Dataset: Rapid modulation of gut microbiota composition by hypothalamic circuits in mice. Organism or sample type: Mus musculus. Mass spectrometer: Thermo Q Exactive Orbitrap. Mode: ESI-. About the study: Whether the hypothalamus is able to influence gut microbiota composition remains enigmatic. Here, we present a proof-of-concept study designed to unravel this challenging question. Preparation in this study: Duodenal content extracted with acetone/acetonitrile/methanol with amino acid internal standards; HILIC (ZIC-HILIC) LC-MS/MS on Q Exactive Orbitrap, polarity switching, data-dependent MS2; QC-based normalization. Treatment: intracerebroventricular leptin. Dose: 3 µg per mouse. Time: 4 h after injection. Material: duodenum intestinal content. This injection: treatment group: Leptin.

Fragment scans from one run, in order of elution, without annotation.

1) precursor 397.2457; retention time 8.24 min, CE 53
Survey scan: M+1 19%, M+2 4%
73.0409 16
78.9127 14
91.9925 100
183.1510 23
220.1719 15
397.2486 46

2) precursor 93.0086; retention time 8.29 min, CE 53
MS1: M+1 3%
63.0506 100
66.0934 78
67.4851 83
67.5862 75
69.1318 76
72.3497 79
75.7576 82

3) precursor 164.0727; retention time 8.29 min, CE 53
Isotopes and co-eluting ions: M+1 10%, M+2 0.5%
69.0874 6
72.0093 41
147.0466 100
164.0727 69

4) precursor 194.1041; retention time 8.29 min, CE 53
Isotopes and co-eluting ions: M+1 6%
52.9075 78
58.9604 84
115.9501 100
127.9572 82

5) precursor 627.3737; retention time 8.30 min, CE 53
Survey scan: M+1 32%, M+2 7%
66.0350 10
72.0577 10
73.0407 26
129.1045 12
130.0885 14
170.0221 10
183.1516 19
186.1255 24
227.1414 32
228.7411 10
395.6646 13
600.3107 13
600.4030 15
627.3731 100

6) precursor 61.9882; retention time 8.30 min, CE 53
61.9884 100

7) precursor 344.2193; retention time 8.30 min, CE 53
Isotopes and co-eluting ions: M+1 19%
74.0249 73
76.0522 37
91.9902 100
93.1124 37
158.9472 34
163.1426 39
199.8952 42
262.2708 43
344.2188 53

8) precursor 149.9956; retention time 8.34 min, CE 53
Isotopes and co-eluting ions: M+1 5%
62.7457 31
62.8501 25
70.5447 27
72.5927 29
85.3651 31
87.6770 34
91.9934 100
96.7151 32

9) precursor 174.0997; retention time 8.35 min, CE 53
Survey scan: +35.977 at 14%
60.9578 24
75.0133 56
90.8635 28
91.9886 34
96.8864 30
156.0769 72
162.8339 33
174.1004 100

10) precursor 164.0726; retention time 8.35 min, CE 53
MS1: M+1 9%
60.2240 11
68.3406 12
91.9903 100
148.0496 37

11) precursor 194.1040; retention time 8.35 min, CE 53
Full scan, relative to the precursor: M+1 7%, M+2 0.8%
53.4440 12
80.8841 14
91.9896 100
107.9161 15

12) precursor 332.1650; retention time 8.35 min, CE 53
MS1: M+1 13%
91.9877 70
91.9931 100
120.0989 42
249.0155 50
308.1049 50

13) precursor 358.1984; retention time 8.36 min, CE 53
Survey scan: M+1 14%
80.0537 40
82.8803 37
91.9936 100
227.2700 50
358.2002 51

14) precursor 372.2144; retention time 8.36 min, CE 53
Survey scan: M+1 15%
91.9903 100
98.9678 24
195.0563 26
276.7880 29
372.2122 50

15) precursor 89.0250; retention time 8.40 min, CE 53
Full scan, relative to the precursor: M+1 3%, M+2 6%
61.0496 2
62.0884 2
71.0140 5
89.0252 100

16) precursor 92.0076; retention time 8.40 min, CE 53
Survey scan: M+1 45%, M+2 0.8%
55.8650 71
60.2015 79
76.9676 92
76.9729 87
77.2288 82
86.2193 100
86.6656 91
88.4119 92

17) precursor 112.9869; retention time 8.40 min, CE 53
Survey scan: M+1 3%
68.9958 100
112.9871 4

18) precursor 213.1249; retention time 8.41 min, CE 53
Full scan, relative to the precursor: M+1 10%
91.9899 100
146.9644 14
152.9734 14
171.0909 14
213.1258 29

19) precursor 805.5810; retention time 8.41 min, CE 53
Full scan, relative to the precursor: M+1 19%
78.9594 100
91.9873 30
91.9936 80
135.8422 19
181.9675 19
255.2332 24
281.2491 21
397.3672 18
483.1429 17
516.0504 19
547.3788 19
595.8189 18
745.5566 20
805.5809 38

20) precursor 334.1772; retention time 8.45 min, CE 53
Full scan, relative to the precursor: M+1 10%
63.0279 48
68.0635 48
242.8286 48
275.8425 49
310.7244 55
330.8610 49
334.1773 100

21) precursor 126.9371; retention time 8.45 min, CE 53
82.9467 100
91.9888 45
104.1976 21

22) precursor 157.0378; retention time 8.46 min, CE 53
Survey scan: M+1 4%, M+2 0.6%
77.9152 41
91.9894 100
91.9945 51
93.9351 47
98.0086 88

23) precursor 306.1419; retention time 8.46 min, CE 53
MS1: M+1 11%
91.9923 75
97.0052 100
114.0321 64
157.0385 47

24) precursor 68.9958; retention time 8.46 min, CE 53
50.4671 78
52.3442 88
57.2547 97
59.2113 100
61.2734 96
64.9715 94

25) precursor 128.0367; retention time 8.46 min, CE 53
61.4269 28
62.3568 27
66.8847 32
86.6973 30
91.9891 46
128.0366 100

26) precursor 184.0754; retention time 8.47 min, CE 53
58.0798 7
68.9958 100
69.9992 49
112.9873 9
113.9899 11

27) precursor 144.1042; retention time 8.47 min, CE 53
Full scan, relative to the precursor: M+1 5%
89.9323 68
91.9932 100
103.1202 89
107.8923 64

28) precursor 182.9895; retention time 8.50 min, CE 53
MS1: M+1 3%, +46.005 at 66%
68.9959 100
112.9871 26

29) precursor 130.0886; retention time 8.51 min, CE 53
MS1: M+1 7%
56.9708 13
65.9943 11
91.9899 24
130.0888 100

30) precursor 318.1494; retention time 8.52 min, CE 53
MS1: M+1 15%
66.0526 27
88.0411 100
91.9929 40
128.9050 35
179.1425 28
219.7970 33
219.9116 30
225.9487 37
267.9867 31
315.1497 34
318.1483 89

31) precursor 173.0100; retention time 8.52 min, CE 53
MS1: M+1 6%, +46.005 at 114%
50.2719 62
54.8122 51
55.8615 54
61.1329 55
63.1579 54
63.5674 57
71.0138 100
86.6980 70
91.9919 96
98.7653 60
102.7518 65
113.6269 69
114.3156 62
154.9486 76

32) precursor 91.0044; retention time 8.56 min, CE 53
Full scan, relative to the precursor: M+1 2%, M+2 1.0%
50.4680 80
55.0875 92
61.6591 89
71.9950 100

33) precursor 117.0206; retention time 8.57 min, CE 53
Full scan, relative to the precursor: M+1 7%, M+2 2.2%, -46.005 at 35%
51.1476 6
57.2837 8
58.5995 7
73.0298 100
74.1681 8
90.2994 7
91.9916 10
117.0209 25

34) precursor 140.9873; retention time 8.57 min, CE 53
57.0223 39
67.1989 37
91.9914 100
96.5853 47
96.9988 49

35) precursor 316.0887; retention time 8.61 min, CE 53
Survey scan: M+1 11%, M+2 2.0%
61.9883 100
91.9929 3

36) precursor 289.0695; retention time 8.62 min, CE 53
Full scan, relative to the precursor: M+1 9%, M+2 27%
79.9578 83
80.9656 100
91.9888 26
187.7863 22

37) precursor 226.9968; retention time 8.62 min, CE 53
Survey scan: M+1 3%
52.0235 45
71.0139 69
80.9656 75
91.9903 87
103.8765 49
112.9891 100
195.1027 55
199.1449 63

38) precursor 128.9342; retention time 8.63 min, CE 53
77.6078 14
84.9437 100
94.2921 15
95.7656 14
124.1557 16

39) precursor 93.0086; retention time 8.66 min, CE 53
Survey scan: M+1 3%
60.0327 36
64.0071 36
65.0146 100
65.9984 44
81.8843 34
93.0101 98

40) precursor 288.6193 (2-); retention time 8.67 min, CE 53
53.8641 7
79.9576 66
80.9656 100
83.8858 7
91.9919 19
99.2306 7
138.1917 8
164.1252 7
257.5797 8
294.4501 9
331.9820 8
393.6308 8
483.1055 8
496.2756 48

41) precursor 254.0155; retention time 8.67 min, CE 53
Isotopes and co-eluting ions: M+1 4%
61.9884 100
64.9687 3
68.8796 4
91.9908 5

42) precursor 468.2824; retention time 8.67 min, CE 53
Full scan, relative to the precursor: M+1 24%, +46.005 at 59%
69.0030 14
78.9920 14
87.0570 29
90.0457 13
91.9887 20
227.1404 44
468.2876 100

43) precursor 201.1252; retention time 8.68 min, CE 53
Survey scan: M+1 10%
79.9539 20
79.9577 100
80.9660 21
91.9915 45
168.9672 21

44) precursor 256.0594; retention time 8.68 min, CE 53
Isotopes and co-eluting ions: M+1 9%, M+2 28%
54.0297 40
64.9741 43
91.9898 100
116.1008 54

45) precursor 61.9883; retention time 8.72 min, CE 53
61.9883 100

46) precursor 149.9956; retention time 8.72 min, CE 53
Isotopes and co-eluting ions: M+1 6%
58.9998 28
59.9307 27
91.9898 42
149.9956 100

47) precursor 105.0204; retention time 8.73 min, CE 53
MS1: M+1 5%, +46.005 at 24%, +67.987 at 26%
59.0138 52
72.9933 37
75.0090 25
84.9270 14
91.9880 33
91.9943 42
105.0205 100

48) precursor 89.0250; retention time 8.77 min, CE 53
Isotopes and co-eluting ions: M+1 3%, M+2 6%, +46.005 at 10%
60.0740 2
71.0140 3
89.0251 100

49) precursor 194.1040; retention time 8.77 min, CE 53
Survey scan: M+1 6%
65.0596 12
91.9916 100
121.9007 13
124.1186 12
192.1559 15

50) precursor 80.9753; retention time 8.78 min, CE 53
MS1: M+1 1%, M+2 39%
80.9175 100
80.9660 87

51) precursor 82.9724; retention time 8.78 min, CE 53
59.6142 88
60.7551 100
62.0264 89

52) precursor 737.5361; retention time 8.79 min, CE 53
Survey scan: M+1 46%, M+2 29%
78.9595 100

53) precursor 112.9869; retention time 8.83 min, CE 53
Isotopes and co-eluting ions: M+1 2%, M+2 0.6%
68.9958 100

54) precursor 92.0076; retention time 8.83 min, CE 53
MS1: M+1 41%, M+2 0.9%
52.2345 74
61.9704 76
71.9975 90
79.7035 100

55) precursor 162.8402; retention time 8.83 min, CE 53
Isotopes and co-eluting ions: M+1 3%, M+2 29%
62.9560 2
91.9926 4
115.0327 3
121.0962 2
162.8404 100

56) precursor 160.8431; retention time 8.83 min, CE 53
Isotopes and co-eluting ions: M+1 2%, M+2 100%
50.1838 2
73.1118 2
81.0813 2
85.7231 2
91.9921 4
94.5284 3
160.8434 100

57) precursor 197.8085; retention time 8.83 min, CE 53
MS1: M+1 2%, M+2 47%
91.9899 7
160.8435 35
162.8405 100
195.0945 5
197.8092 34

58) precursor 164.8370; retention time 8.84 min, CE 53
54.9353 7
70.0787 6
91.9893 10
164.8372 100

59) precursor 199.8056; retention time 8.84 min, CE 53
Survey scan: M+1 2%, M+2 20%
57.9631 15
90.9855 20
91.9930 37
98.1368 19
162.8405 100
164.8375 91
166.9277 18
199.8060 61

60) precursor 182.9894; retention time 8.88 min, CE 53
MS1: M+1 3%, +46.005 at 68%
68.9959 100
112.9871 27

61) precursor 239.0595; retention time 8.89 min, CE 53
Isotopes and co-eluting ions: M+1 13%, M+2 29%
78.2986 60
91.9896 100
130.7646 70
145.9287 64
219.8628 68
234.4912 72

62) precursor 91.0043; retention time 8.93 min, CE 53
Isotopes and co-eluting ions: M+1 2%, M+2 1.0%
58.9310 87
62.2367 100

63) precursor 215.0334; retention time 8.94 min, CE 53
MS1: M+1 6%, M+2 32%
91.9878 52
91.9928 100
165.3931 43

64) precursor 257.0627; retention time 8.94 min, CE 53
64.0546 18
91.9909 100
108.8631 16
112.0609 16
184.0119 17
185.8781 31
220.8460 27

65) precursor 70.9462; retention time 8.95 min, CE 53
51.7008 89
52.3041 84
60.3087 84
61.3985 100
61.4133 90

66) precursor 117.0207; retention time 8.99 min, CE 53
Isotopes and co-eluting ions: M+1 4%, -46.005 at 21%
53.9784 5
73.0297 100
91.9911 14
99.0098 11
117.0208 28

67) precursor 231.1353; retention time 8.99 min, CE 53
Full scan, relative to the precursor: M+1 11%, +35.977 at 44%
53.9475 4
68.9959 15
73.0409 25
77.9532 5
78.8739 4
91.9891 15
91.9953 8
130.0887 100
143.1203 28
187.1097 52
231.1358 34

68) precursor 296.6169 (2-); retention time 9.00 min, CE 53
79.9577 66
80.9656 6
91.9910 4
96.9611 100
106.9819 6
124.0088 3
296.6168 13
496.2746 22

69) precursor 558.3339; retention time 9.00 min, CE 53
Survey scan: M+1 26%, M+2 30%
78.9595 100
282.2523 3
283.2646 21
284.2678 46
509.3444 23

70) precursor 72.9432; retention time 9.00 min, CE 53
51.1878 100
52.7194 81
55.3138 96
56.2621 83
58.5554 82

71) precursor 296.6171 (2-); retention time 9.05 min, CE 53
79.9577 71
80.9656 7
95.9531 3
96.9611 100
106.9822 6
124.0088 4
296.6176 13
496.2742 13
497.2772 6

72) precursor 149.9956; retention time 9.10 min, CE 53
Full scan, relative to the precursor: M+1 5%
84.0551 48
106.0063 68
146.1777 54
149.9955 100

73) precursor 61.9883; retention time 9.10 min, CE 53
61.9883 100

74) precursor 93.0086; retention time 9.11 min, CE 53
57.8997 65
58.0672 58
65.0145 86
65.9988 71
93.0106 100

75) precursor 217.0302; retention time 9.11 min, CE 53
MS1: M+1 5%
69.9748 35
77.0268 41
91.9905 100
167.9055 50

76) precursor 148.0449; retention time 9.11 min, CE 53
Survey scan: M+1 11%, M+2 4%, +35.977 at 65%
65.0621 63
65.9050 68
91.9892 100
135.9417 77

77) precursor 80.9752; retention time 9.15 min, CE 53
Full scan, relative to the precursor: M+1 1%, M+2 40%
53.8781 81
78.7410 100

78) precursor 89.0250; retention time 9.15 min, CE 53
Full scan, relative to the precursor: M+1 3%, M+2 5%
50.9246 3
52.6539 3
71.6911 3
81.8039 3
89.0251 100

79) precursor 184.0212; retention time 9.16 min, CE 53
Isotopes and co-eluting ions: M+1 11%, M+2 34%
68.9959 100
69.9994 51
91.9914 24
96.9791 13
102.9878 11

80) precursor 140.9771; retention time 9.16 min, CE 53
52.8662 18
58.6835 17
70.9461 100
74.8844 18
86.6959 20
91.2204 20
91.9915 28

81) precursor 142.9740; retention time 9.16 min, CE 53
59.7859 27
61.5161 26
64.5864 27
72.9435 100
85.7100 34
87.5370 33
91.9891 31
110.5282 36
125.1145 30
140.7478 33

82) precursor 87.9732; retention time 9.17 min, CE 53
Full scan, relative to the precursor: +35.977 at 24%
60.3622 90
61.5985 100

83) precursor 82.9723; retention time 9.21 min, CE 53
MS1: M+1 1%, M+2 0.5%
50.1232 92
62.2155 100

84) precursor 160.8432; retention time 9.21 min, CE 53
91.9922 1
95.8733 1
100.8799 1
160.8434 100

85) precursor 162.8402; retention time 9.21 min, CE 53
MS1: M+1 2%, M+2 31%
162.8405 100

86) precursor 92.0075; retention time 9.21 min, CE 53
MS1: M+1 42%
90.7050 50
91.9910 100

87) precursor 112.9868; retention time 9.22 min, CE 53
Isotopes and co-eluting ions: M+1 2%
68.9958 100
112.9870 4

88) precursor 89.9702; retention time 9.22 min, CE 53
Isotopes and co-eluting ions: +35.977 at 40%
50.1519 98
59.8292 100

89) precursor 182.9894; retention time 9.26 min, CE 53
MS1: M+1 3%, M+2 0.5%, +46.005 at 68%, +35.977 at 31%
68.9959 100
112.9871 24

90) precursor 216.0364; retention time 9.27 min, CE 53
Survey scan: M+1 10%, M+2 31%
70.9421 52
73.9789 53
91.9922 100
195.0604 66

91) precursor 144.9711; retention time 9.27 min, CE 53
51.7921 51
58.7720 59
68.5156 61
72.9435 98
74.2594 62
75.0422 60
91.9897 100
96.7242 74
119.3965 73
133.4641 58
